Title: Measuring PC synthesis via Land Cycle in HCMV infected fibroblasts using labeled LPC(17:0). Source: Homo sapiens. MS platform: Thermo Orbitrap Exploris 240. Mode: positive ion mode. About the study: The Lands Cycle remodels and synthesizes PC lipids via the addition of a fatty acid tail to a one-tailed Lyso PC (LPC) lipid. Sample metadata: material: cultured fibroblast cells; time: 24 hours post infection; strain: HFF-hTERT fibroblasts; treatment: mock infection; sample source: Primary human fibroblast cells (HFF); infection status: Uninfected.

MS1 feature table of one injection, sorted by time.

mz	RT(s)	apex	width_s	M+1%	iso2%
840.5748	470	2.6e5	7	-	-
771.6395	470	2.0e5	6	-	-
536.5394	471	4.3e5	4	-	-
570.5090	471	3.4e5	5	-	-
772.5227	471	2.9e5	3	-	-
853.6470	471	2.8e5	9	-	-
423.2142	471	2.3e5	5	-	-
575.4642	471	2.1e5	6	-	-
832.5830	471	2.1e5	4	-	-
843.5942	471	2.0e5	15	-	-
820.5231	471	1.7e5	3	-	-
655.6712	471	9.1e5	4	37	-
576.5324	471	7.5e5	4	44	-
531.4447	471	2.8e5	21	-	-
654.6031	471	2.5e5	5	-	-
568.5657	472	2.8e5	5	-	-
799.0990	472	2.5e5	3	-	-
664.6098	472	2.2e5	3	-	-
690.5434	473	7.5e5	5	39	-
822.6569	473	3.8e5	7	-	-
835.6644	473	3.8e5	15	63	-
1160.7981	473	3.5e5	8	-	-
804.5760	473	3.4e5	4	-	-
852.5702	473	3.2e5	5	-	-
844.6054	473	3.1e5	15	-	-
1110.7879	473	3.0e5	4	-	-
568.3630	473	2.7e5	9	-	-
1132.7706	473	2.6e5	5	-	-
854.6509	473	1.5e5	4	-	-
571.5123	473	1.4e5	4	-	-
613.5148	473	8.6e5	4	-	-
607.4337	473	6.7e5	5	-	-
796.5229	473	3.8e5	5	-	-
1159.9289	473	3.6e5	4	-	-
668.5821	473	3.1e5	5	44	-
1504.1167	473	2.6e5	3	-	-
836.5441	473	2.2e5	5	-	-
569.4770	474	5.8e5	4	46	-
600.5196	474	4.5e5	10	49	-
824.6707	474	3.3e5	9	-	-
1154.9747	474	3.0e5	4	-	-
1521.1056	474	2.6e5	3	-	-
466.2586	474	2.1e5	14	-	-
692.5587	474	5.8e5	5	40	-
1522.1155	474	5.5e5	4	-	-
818.6029	474	5.1e5	6	46	-
587.5506	474	3.3e5	10	-	-
808.6180	474	2.4e5	8	-	-
644.5734	474	2.2e5	4	-	-
479.3193	474	2.2e5	7	-	-
861.6168	474	2.2e5	11	-	-
422.2176	474	2.0e5	5	-	-
802.5753	475	2.0e5	4	-	-
946.7193	476	9.7e5	4	64	-
847.6897	476	9.1e5	4	45	-
1339.8829	476	9.0e5	4	73	-
1514.1124	476	8.2e5	4	109	-
1498.1178	476	7.9e5	4	91	-
850.6315	476	6.3e5	10	72	-
808.6621	476	5.6e5	8	-	-
1144.7693	476	5.5e5	4	67	-
968.7006	476	5.0e5	4	86	-
667.6711	476	4.7e5	4	-	-
623.5829	476	3.9e5	4	-	-
758.6505	476	3.8e5	4	-	-
747.6321	476	3.7e5	4	-	-
1536.1059	476	3.2e5	3	-	-
1356.9101	476	2.6e5	4	-	-
783.6378	476	2.3e5	6	-	-
799.6342	476	2.2e5	8	-	-
814.6755	476	8.0e5	6	-	-
790.5329	476	7.7e5	5	51	-
1534.1798	476	7.3e5	2	75	35
1538.1138	476	7.3e5	4	81	65
588.5325	476	7.0e5	4	-	-
1158.7834	476	5.9e5	5	79	-
784.5232	476	4.0e5	6	-	-
1523.1236	476	3.9e5	4	-	-
814.5328	476	3.8e5	6	-	-
1556.1621	476	3.7e5	9	120	108
609.5926	476	3.4e5	3	-	-
888.6479	476	3.1e5	11	-	-
855.6633	476	2.9e5	9	-	-
860.6149	477	3.3e5	10	-	-
1486.1215	477	2.2e5	3	-	-
843.6630	477	3.4e5	12	77	-
763.5436	478	3.7e5	3	-	-
313.2737	478	1.9e5	4	-	-
836.5437	478	1.7e5	8	67	-
558.5092	479	9.0e5	4	38	-
523.4720	479	8.7e5	5	-	-
1148.8021	479	5.9e5	4	67	-
826.5738	479	5.8e5	6	49	38
1170.7849	479	5.6e5	4	67	-
563.4645	479	5.4e5	5	52	-
601.4811	479	2.8e5	8	-	-
561.4870	479	2.5e5	4	-	-
800.5592	479	7.5e5	6	62	-
642.6025	479	6.6e5	4	40	-
818.5666	479	6.3e5	6	53	-
